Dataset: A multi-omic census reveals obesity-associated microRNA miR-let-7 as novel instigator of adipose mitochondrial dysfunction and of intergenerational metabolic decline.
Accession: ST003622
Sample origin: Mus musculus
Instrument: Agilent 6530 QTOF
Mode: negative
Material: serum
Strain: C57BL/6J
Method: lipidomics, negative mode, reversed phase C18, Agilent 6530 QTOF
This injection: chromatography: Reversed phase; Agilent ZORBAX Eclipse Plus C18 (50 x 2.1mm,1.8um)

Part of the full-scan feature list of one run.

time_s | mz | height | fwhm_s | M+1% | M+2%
408 | 670.596 | 2.9e3 | 8 | - | -
408 | 666.600 | 1.9e3 | 12 | 61 | -
408 | 862.649 | 1.8e3 | 9 | - | -
408 | 225.006 | 1.7e3 | 8 | - | -
408 | 729.562 | 1.6e3 | 8 | - | -
408 | 325.181 | 1.2e3 | 36 | - | -
408 | 430.153 | 1.2e3 | 19 | - | -
409 | 101.001 | 2.4e3 | 10 | - | -
409 | 790.575 | 1.4e3 | 9 | - | -
409 | 171.096 | 1.2e3 | 4 | - | -
409 | 280.979 | 1.1e3 | 10 | - | -
410 | 824.659 | 3.0e3 | 7 | 63 | -
410 | 341.108 | 2.5e3 | 65 | 22 | -
410 | 812.580 | 1.8e3 | 7 | 65 | -
410 | 780.598 | 1.3e3 | 8 | - | -
410 | 448.996 | 1.2e3 | 7 | - | -
410 | 365.026 | 1.1e3 | 5 | - | -
411 | 376.099 | 2.1e3 | 113 | - | -
411 | 423.141 | 1.5e3 | 42 | - | -
411 | 382.010 | 1.4e3 | 60 | - | -
411 | 766.572 | 1.2e3 | 9 | - | -
411 | 818.600 | 1.1e3 | 4 | - | -
411 | 621.471 | 1.1e3 | 9 | - | -
412 | 676.582 | 2.0e3 | 8 | - | -
412 | 638.570 | 1.7e3 | 8 | 55 | -
412 | 816.577 | 1.1e3 | 29 | - | -
412 | 202.029 | 1.1e3 | 21 | - | -
413 | 209.002 | 2.4e3 | 83 | - | -
413 | 309.175 | 2.3e3 | 3 | - | -
413 | 219.004 | 1.4e3 | 21 | - | -
413 | 269.243 | 1.2e3 | 11 | - | -
413 | 857.676 | 1.2e3 | 4 | - | -
414 | 403.003 | 1.2e3 | 12 | - | -
414 | 623.570 | 2.1e3 | 7 | 47 | -
414 | 269.086 | 1.6e3 | 9 | - | -
415 | 956.666 | 1.6e3 | 11 | - | -
415 | 477.389 | 1.6e3 | 14 | - | -
415 | 220.999 | 1.3e3 | 4 | - | -
415 | 311.169 | 1.2e3 | 6 | - | -
415 | 155.025 | 1.2e3 | 4 | - | -
415 | 580.393 | 2.4e3 | 20 | - | -
415 | 154.999 | 2.0e3 | 21 | - | -
415 | 225.012 | 1.6e3 | 16 | - | -
415 | 203.026 | 1.5e3 | 15 | - | -
415 | 447.031 | 1.2e3 | 32 | - | -
416 | 696.570 | 2.0e3 | 5 | - | -
416 | 100.998 | 1.7e3 | 3 | - | -
416 | 382.006 | 1.1e3 | 4 | - | -
416 | 417.033 | 1.2e3 | 63 | - | -
416 | 449.000 | 1.1e3 | 7 | - | -
418 | 217.120 | 2.1e3 | 5 | - | -
418 | 340.120 | 1.3e3 | 3 | - | -
418 | 219.003 | 1.3e3 | 16 | - | -
418 | 906.660 | 1.1e3 | 12 | 83 | -
419 | 1023.695 | 1.5e3 | 10 | 70 | -
419 | 664.584 | 1.1e3 | 6 | 53 | -
419 | 858.660 | 1.8e3 | 11 | - | -
419 | 581.392 | 1.5e3 | 16 | - | -
419 | 474.400 | 1.4e3 | 28 | - | -
419 | 901.666 | 1.1e3 | 6 | - | -
419 | 1006.679 | 1.1e3 | 8 | - | -
420 | 941.689 | 3.0e3 | 9 | - | -
420 | 906.671 | 1.3e3 | 5 | 71 | -
420 | 946.657 | 1.1e3 | 6 | 53 | -
420 | 862.626 | 1.2e3 | 8 | - | -
421 | 882.660 | 1.6e3 | 12 | - | -
421 | 910.658 | 1.5e3 | 8 | - | -
421 | 822.629 | 1.7e3 | 5 | 37 | -
421 | 134.043 | 1.3e3 | 4 | - | -
421 | 850.653 | 1.2e3 | 7 | 59 | -
422 | 900.662 | 1.8e3 | 5 | - | -
422 | 195.078 | 1.3e3 | 5 | - | -
422 | 841.633 | 1.5e3 | 8 | - | -
422 | 288.013 | 1.5e3 | 8 | - | -
422 | 927.681 | 1.4e3 | 7 | - | -
423 | 362.980 | 1.3e3 | 17 | - | -
423 | 900.684 | 2.0e3 | 11 | - | -
424 | 155.024 | 1.2e3 | 6 | - | -
424 | 890.668 | 2.9e3 | 7 | 56 | -
424 | 725.539 | 1.4e3 | 7 | - | -
425 | 854.670 | 3.0e3 | 8 | - | -
425 | 811.672 | 2.0e3 | 8 | - | -
425 | 754.573 | 1.8e3 | 8 | 76 | -
425 | 283.034 | 1.6e3 | 3 | - | -
425 | 725.534 | 1.4e3 | 6 | - | -
425 | 928.816 | 1.1e3 | 7 | - | -
425 | 867.648 | 1.1e3 | 10 | - | -
425 | 677.532 | 2.7e3 | 4 | 58 | -
425 | 884.577 | 1.8e3 | 9 | 72 | -
425 | 884.665 | 1.2e3 | 12 | - | -
426 | 812.662 | 2.2e3 | 7 | - | -
426 | 150.998 | 1.3e3 | 3 | - | -
426 | 403.001 | 1.2e3 | 10 | - | -
426 | 653.492 | 2.4e3 | 7 | 44 | 57
426 | 701.521 | 1.6e3 | 4 | - | -
426 | 362.977 | 1.2e3 | 3 | - | -
427 | 720.546 | 1.4e3 | 7 | - | -
427 | 409.400 | 1.4e3 | 19 | - | -
427 | 223.183 | 1.1e3 | 5 | - | -
427 | 283.031 | 1.9e3 | 11 | - | -
427 | 701.533 | 1.8e3 | 4 | - | -
428 | 860.579 | 1.6e3 | 8 | 67 | -
428 | 716.593 | 1.6e3 | 10 | - | -
428 | 195.081 | 1.3e3 | 8 | - | -
428 | 203.099 | 1.2e3 | 13 | - | -
428 | 838.593 | 1.3e3 | 9 | 51 | -
428 | 297.080 | 1.3e3 | 3 | - | -
428 | 311.164 | 1.2e3 | 13 | - | -
428 | 745.544 | 1.2e3 | 5 | 57 | -
430 | 794.612 | 1.5e3 | 11 | 67 | -
430 | 288.008 | 1.2e3 | 6 | - | -
430 | 880.665 | 1.2e3 | 7 | 63 | -
430 | 886.594 | 2.9e3 | 9 | 56 | -
430 | 684.612 | 2.2e3 | 8 | 49 | -
430 | 397.224 | 1.6e3 | 36 | - | -
430 | 624.588 | 1.2e3 | 9 | - | -
430 | 321.002 | 1.2e3 | 5 | - | -
431 | 138.018 | 1.5e3 | 36 | - | -
431 | 828.597 | 1.4e3 | 7 | - | -
431 | 359.000 | 1.2e3 | 3 | - | -
431 | 297.083 | 1.2e3 | 11 | - | -
431 | 325.178 | 1.1e3 | 5 | - | -
431 | 969.632 | 1.1e3 | 4 | - | -
431 | 421.154 | 2.5e3 | 68 | - | -
431 | 706.563 | 1.8e3 | 9 | - | -
431 | 227.199 | 1.3e3 | 42 | - | -
432 | 862.594 | 3.0e3 | 7 | 59 | -
432 | 403.000 | 1.3e3 | 4 | - | -
432 | 592.563 | 1.8e3 | 7 | 44 | -
432 | 629.543 | 1.8e3 | 9 | - | -
432 | 900.672 | 1.6e3 | 9 | 58 | 36
432 | 690.589 | 1.2e3 | 12 | - | -
433 | 630.541 | 1.9e3 | 9 | - | -
433 | 159.076 | 1.4e3 | 18 | - | -
433 | 311.168 | 1.4e3 | 10 | - | -
433 | 1197.760 | 1.4e3 | 8 | 75 | -
433 | 706.558 | 2.2e3 | 8 | 50 | -
433 | 656.571 | 1.5e3 | 6 | - | -
433 | 830.608 | 1.2e3 | 6 | 66 | -
434 | 353.201 | 2.3e3 | 115 | - | -
434 | 283.030 | 1.8e3 | 11 | - | -
434 | 682.615 | 1.8e3 | 8 | - | -
434 | 203.026 | 1.5e3 | 20 | - | -
434 | 219.003 | 1.5e3 | 22 | - | -
434 | 220.999 | 1.4e3 | 18 | - | -
435 | 504.995 | 1.1e3 | 7 | - | -
435 | 234.973 | 1.3e3 | 9 | - | -
436 | 572.429 | 1.6e3 | 7 | 55 | -
436 | 195.085 | 1.5e3 | 5 | - | -
436 | 700.588 | 1.1e3 | 9 | - | -
437 | 806.601 | 3.1e3 | 14 | 50 | -
437 | 710.626 | 2.0e3 | 11 | - | -
437 | 340.122 | 1.6e3 | 28 | - | -
437 | 179.055 | 1.7e3 | 38 | - | -
437 | 160.973 | 1.6e3 | 31 | - | -
437 | 202.031 | 1.5e3 | 17 | - | -
438 | 240.094 | 1.2e3 | 2 | - | -
438 | 160.058 | 1.2e3 | 10 | - | -
438 | 619.017 | 1.2e3 | 39 | - | -
439 | 618.581 | 2.7e3 | 15 | 48 | -
439 | 1037.712 | 2.6e3 | 9 | 60 | -
439 | 282.251 | 1.5e3 | 6 | - | -
439 | 154.998 | 2.0e3 | 11 | - | -
439 | 300.007 | 1.9e3 | 58 | - | -
439 | 352.210 | 1.6e3 | 13 | - | -
439 | 319.228 | 1.3e3 | 49 | - | -
439 | 878.669 | 1.2e3 | 10 | 75 | -
440 | 421.152 | 2.2e3 | 4 | - | -
440 | 311.162 | 1.2e3 | 2 | - | -
440 | 430.154 | 1.1e3 | 21 | - | -
440 | 217.117 | 2.4e3 | 9 | - | -
440 | 1119.717 | 1.8e3 | 10 | 69 | -
440 | 358.996 | 1.7e3 | 46 | - | -
440 | 403.003 | 1.3e3 | 9 | - | -
440 | 696.544 | 1.1e3 | 3 | - | -
441 | 860.671 | 2.6e3 | 9 | 38 | -
441 | 886.694 | 2.6e3 | 8 | 58 | -
441 | 134.044 | 1.4e3 | 95 | - | -
441 | 1031.697 | 1.1e3 | 10 | 75 | -
441 | 223.138 | 2.0e3 | 5 | - | -
441 | 864.660 | 1.4e3 | 5 | 69 | 47
441 | 269.244 | 1.4e3 | 18 | - | -
441 | 401.137 | 1.3e3 | 8 | - | -
441 | 1201.718 | 1.1e3 | 10 | 72 | -
442 | 269.087 | 1.8e3 | 35 | - | -
442 | 957.705 | 1.4e3 | 11 | - | -
442 | 546.015 | 1.1e3 | 10 | - | -
442 | 942.686 | 1.1e3 | 8 | - | -
443 | 225.010 | 1.4e3 | 5 | - | -
443 | 160.971 | 1.3e3 | 5 | - | -
444 | 335.032 | 1.6e3 | 42 | - | -
444 | 827.678 | 2.2e3 | 7 | - | -
444 | 203.027 | 1.6e3 | 7 | - | -
444 | 401.131 | 1.2e3 | 9 | - | -
445 | 382.010 | 1.4e3 | 34 | - | -
445 | 269.239 | 1.1e3 | 3 | - | -
445 | 155.001 | 2.3e3 | 4 | - | -
445 | 150.997 | 1.5e3 | 45 | - | -
445 | 395.388 | 1.2e3 | 18 | - | -
446 | 203.100 | 1.1e3 | 6 | - | -
446 | 655.567 | 3.1e3 | 3 | - | -
446 | 283.034 | 1.9e3 | 2 | - | -
446 | 447.029 | 1.3e3 | 35 | - | -
446 | 203.024 | 1.3e3 | 8 | - | -
446 | 234.975 | 1.3e3 | 13 | - | -
447 | 737.591 | 1.3e3 | 9 | - | -
447 | 708.607 | 2.1e3 | 19 | - | -
447 | 118.968 | 1.4e3 | 36 | - | -
448 | 423.139 | 1.5e3 | 11 | - | -
448 | 808.641 | 1.2e3 | 7 | - | -
448 | 155.023 | 1.2e3 | 4 | - | -
448 | 375.180 | 1.1e3 | 4 | - | -
449 | 283.031 | 1.9e3 | 5 | - | -
449 | 225.017 | 1.5e3 | 8 | - | -
449 | 159.077 | 1.3e3 | 5 | - | -
449 | 684.610 | 1.3e3 | 8 | - | -
449 | 226.979 | 1.2e3 | 35 | - | -
449 | 730.615 | 1.3e3 | 5 | 73 | -
450 | 657.546 | 1.2e3 | 2 | - | -
450 | 840.611 | 1.1e3 | 7 | 53 | -
450 | 695.633 | 1.9e3 | 10 | - | -
450 | 305.160 | 1.5e3 | 4 | - | -
450 | 269.242 | 1.2e3 | 10 | - | -
451 | 155.002 | 2.0e3 | 4 | - | -
451 | 470.033 | 1.2e3 | 6 | - | -
451 | 798.587 | 1.1e3 | 7 | - | -
451 | 682.579 | 2.9e3 | 9 | 52 | -
451 | 160.973 | 1.7e3 | 14 | - | -
451 | 722.563 | 1.4e3 | 5 | - | -
451 | 734.622 | 1.7e3 | 7 | 55 | -
451 | 729.632 | 1.1e3 | 13 | - | -
452 | 158.934 | 1.4e3 | 12 | - | -
452 | 440.999 | 1.1e3 | 33 | - | -
453 | 376.104 | 1.5e3 | 4 | - | -
453 | 282.248 | 1.2e3 | 8 | - | -
453 | 724.989 | 1.2e3 | 10 | - | -
453 | 696.621 | 1.2e3 | 7 | - | -
454 | 754.652 | 2.5e3 | 6 | 51 | -
454 | 710.626 | 1.7e3 | 10 | 45 | -
454 | 652.593 | 1.2e3 | 10 | - | -
454 | 217.117 | 2.5e3 | 7 | - | -
454 | 720.577 | 2.2e3 | 8 | 55 | 48
454 | 606.579 | 1.7e3 | 7 | 52 | -
454 | 651.600 | 1.2e3 | 10 | - | -
455 | 656.882 | 2.7e3 | 3 | - | -
455 | 792.859 | 2.7e3 | 3 | - | -
455 | 233.027 | 2.5e3 | 15 | - | -
455 | 384.932 | 2.2e3 | 3 | - | -
455 | 784.658 | 2.0e3 | 7 | 54 | 28
455 | 928.831 | 1.6e3 | 2 | - | -
455 | 965.997 | 1.6e3 | 45 | - | -
455 | 1036.998 | 1.3e3 | 36 | - | -
455 | 1064.812 | 1.2e3 | 5 | - | -
455 | 824.605 | 2.0e3 | 8 | 61 | -
455 | 696.609 | 1.8e3 | 10 | - | -
457 | 382.010 | 1.7e3 | 20 | - | -
457 | 444.980 | 1.5e3 | 58 | - | -
457 | 397.224 | 1.4e3 | 38 | - | -
457 | 297.086 | 1.2e3 | 2 | - | -
458 | 423.417 | 2.4e3 | 9 | 41 | -
458 | 670.575 | 2.3e3 | 8 | 44 | -
458 | 808.624 | 1.9e3 | 5 | 55 | -
458 | 226.977 | 1.3e3 | 15 | - | -
458 | 417.035 | 1.2e3 | 25 | - | -
458 | 454.114 | 1.1e3 | 36 | - | -
458 | 159.076 | 1.5e3 | 15 | - | -
458 | 365.028 | 1.3e3 | 35 | - | -
459 | 746.592 | 2.3e3 | 10 | 63 | -
459 | 632.595 | 1.9e3 | 8 | 53 | -
459 | 892.684 | 1.8e3 | 8 | 76 | -
459 | 240.976 | 1.1e3 | 19 | - | -
459 | 695.600 | 2.4e3 | 7 | - | -
459 | 856.686 | 2.0e3 | 8 | 73 | 31
459 | 613.001 | 1.3e3 | 44 | - | -
460 | 930.724 | 2.2e3 | 8 | 60 | -
460 | 181.069 | 1.3e3 | 14 | - | -
461 | 337.227 | 1.3e3 | 8 | - | -
461 | 234.973 | 1.2e3 | 30 | - | -
461 | 499.168 | 1.4e3 | 13 | - | -
462 | 217.120 | 2.4e3 | 9 | - | -
463 | 253.030 | 1.5e3 | 27 | - | -
463 | 269.088 | 1.5e3 | 8 | - | -
463 | 225.012 | 1.3e3 | 9 | - | -
463 | 101.001 | 2.0e3 | 10 | - | -
463 | 335.034 | 1.3e3 | 8 | - | -
463 | 401.138 | 1.3e3 | 12 | - | -
463 | 269.245 | 1.2e3 | 3 | - | -
463 | 441.248 | 1.1e3 | 18 | - | -
464 | 422.131 | 2.3e3 | 20 | - | -
464 | 138.018 | 1.5e3 | 39 | - | -
464 | 195.080 | 1.4e3 | 6 | - | -
464 | 202.029 | 1.3e3 | 10 | - | -
464 | 155.023 | 1.1e3 | 4 | - | -
465 | 960.742 | 2.5e3 | 7 | 79 | -
465 | 669.002 | 1.7e3 | 53 | - | -
465 | 174.000 | 1.8e3 | 40 | - | -
465 | 440.994 | 1.2e3 | 9 | - | -
465 | 530.998 | 1.2e3 | 20 | - | -
466 | 746.612 | 1.4e3 | 7 | - | -
466 | 444.985 | 1.4e3 | 7 | - | -
466 | 546.016 | 1.3e3 | 22 | - | -
466 | 400.143 | 2.4e3 | 29 | - | -
466 | 745.627 | 1.5e3 | 10 | - | -
466 | 669.599 | 1.4e3 | 6 | - | -
466 | 797.036 | 1.2e3 | 55 | - | -
467 | 202.034 | 1.2e3 | 5 | - | -
467 | 423.138 | 1.2e3 | 22 | - | -
467 | 482.148 | 1.4e3 | 73 | - | -
468 | 223.140 | 2.4e3 | 10 | - | -
468 | 311.166 | 1.6e3 | 45 | - | -
468 | 822.640 | 1.3e3 | 9 | - | -
468 | 796.630 | 1.3e3 | 11 | 66 | -
468 | 772.658 | 1.2e3 | 10 | - | -
468 | 832.622 | 1.2e3 | 8 | - | -
468 | 822.651 | 1.2e3 | 4 | - | -
469 | 742.647 | 2.0e3 | 11 | - | -
469 | 744.628 | 1.8e3 | 11 | - | -
469 | 718.611 | 1.6e3 | 10 | 56 | 45
469 | 181.067 | 1.1e3 | 9 | - | -
469 | 715.621 | 3.0e3 | 8 | 61 | 18
469 | 520.909 | 1.2e3 | 5 | - | -
469 | 650.606 | 1.1e3 | 11 | - | -
470 | 768.642 | 1.3e3 | 8 | - | -
470 | 284.265 | 1.1e3 | 79 | - | -
470 | 474.400 | 1.1e3 | 57 | - | -
470 | 1010.755 | 2.9e3 | 7 | 60 | -
470 | 743.650 | 1.1e3 | 8 | - | -
471 | 986.758 | 3.0e3 | 9 | 58 | 35
471 | 309.172 | 2.7e3 | 131 | - | -
471 | 352.211 | 1.4e3 | 24 | - | -
471 | 202.029 | 1.2e3 | 5 | - | -
471 | 325.181 | 1.1e3 | 48 | - | -
472 | 241.215 | 1.5e3 | 12 | - | -
472 | 269.241 | 1.1e3 | 7 | - | -
472 | 696.616 | 1.1e3 | 11 | - | -
472 | 363.247 | 1.1e3 | 55 | - | -
472 | 202.984 | 1.1e3 | 8 | - | -
472 | 227.198 | 1.4e3 | 50 | - | -
473 | 217.119 | 2.7e3 | 7 | - | -
473 | 335.030 | 1.5e3 | 9 | - | -
473 | 367.357 | 1.1e3 | 10 | - | -
474 | 738.656 | 2.7e3 | 12 | 47 | 24
474 | 485.004 | 1.4e3 | 26 | - | -
475 | 256.235 | 2.0e3 | 4 | - | -
475 | 159.075 | 1.4e3 | 3 | - | -
475 | 101.016 | 1.2e3 | 6 | - | -
475 | 867.005 | 1.1e3 | 57 | - | -
476 | 1175.791 | 1.4e3 | 3 | - | -
477 | 288.022 | 1.3e3 | 7 | - | -
477 | 335.034 | 1.3e3 | 7 | - | -
478 | 223.136 | 2.4e3 | 5 | - | -
478 | 282.249 | 1.5e3 | 47 | - | -
478 | 269.086 | 1.5e3 | 12 | - | -
478 | 710.019 | 1.3e3 | 32 | - | -
478 | 269.243 | 1.2e3 | 10 | - | -
479 | 686.593 | 2.4e3 | 10 | - | -
479 | 523.002 | 1.2e3 | 26 | - | -
479 | 219.003 | 1.6e3 | 44 | - | -
479 | 203.026 | 1.5e3 | 3 | - | -
480 | 366.991 | 1.2e3 | 4 | - | -
481 | 365.027 | 1.3e3 | 40 | - | -
481 | 217.121 | 2.5e3 | 4 | - | -
481 | 785.005 | 1.6e3 | 74 | - | -
481 | 530.998 | 1.3e3 | 15 | - | -
482 | 155.024 | 1.3e3 | 4 | - | -
482 | 684.976 | 1.2e3 | 34 | - | -
483 | 482.150 | 1.2e3 | 9 | - | -
483 | 765.624 | 1.1e3 | 9 | - | -
483 | 220.996 | 1.7e3 | 56 | - | -
483 | 401.133 | 1.2e3 | 26 | - | -
484 | 291.197 | 1.7e3 | 15 | - | -
484 | 225.018 | 1.2e3 | 4 | - | -
485 | 722.661 | 2.7e3 | 10 | 55 | -
485 | 320.998 | 1.7e3 | 20 | - | -
485 | 225.013 | 1.4e3 | 11 | - | -
485 | 340.123 | 1.3e3 | 42 | - | -
485 | 358.998 | 1.8e3 | 10 | - | -
485 | 423.141 | 1.3e3 | 9 | - | -
485 | 441.000 | 1.2e3 | 13 | - | -
486 | 526.986 | 1.5e3 | 35 | - | -
486 | 269.086 | 1.3e3 | 8 | - | -
486 | 288.011 | 1.3e3 | 3 | - | -
486 | 520.906 | 1.2e3 | 15 | - | -
486 | 736.623 | 2.7e3 | 4 | 51 | -
486 | 622.610 | 1.3e3 | 7 | - | -
487 | 660.588 | 1.4e3 | 3 | - | -
487 | 724.993 | 1.2e3 | 22 | - | -
487 | 223.139 | 2.2e3 | 4 | - | -
487 | 668.636 | 1.8e3 | 9 | - | -
487 | 867.003 | 1.2e3 | 22 | - | -
487 | 665.625 | 1.1e3 | 8 | - | -
488 | 470.030 | 1.7e3 | 87 | - | -
488 | 756.666 | 2.1e3 | 9 | 54 | -
488 | 280.978 | 1.8e3 | 63 | - | -
488 | 307.023 | 1.4e3 | 26 | - | -
488 | 732.629 | 1.4e3 | 9 | - | -
488 | 202.030 | 1.3e3 | 3 | - | -
488 | 195.081 | 1.2e3 | 13 | - | -
489 | 101.001 | 2.1e3 | 18 | - | -
489 | 695.001 | 1.9e3 | 31 | - | -
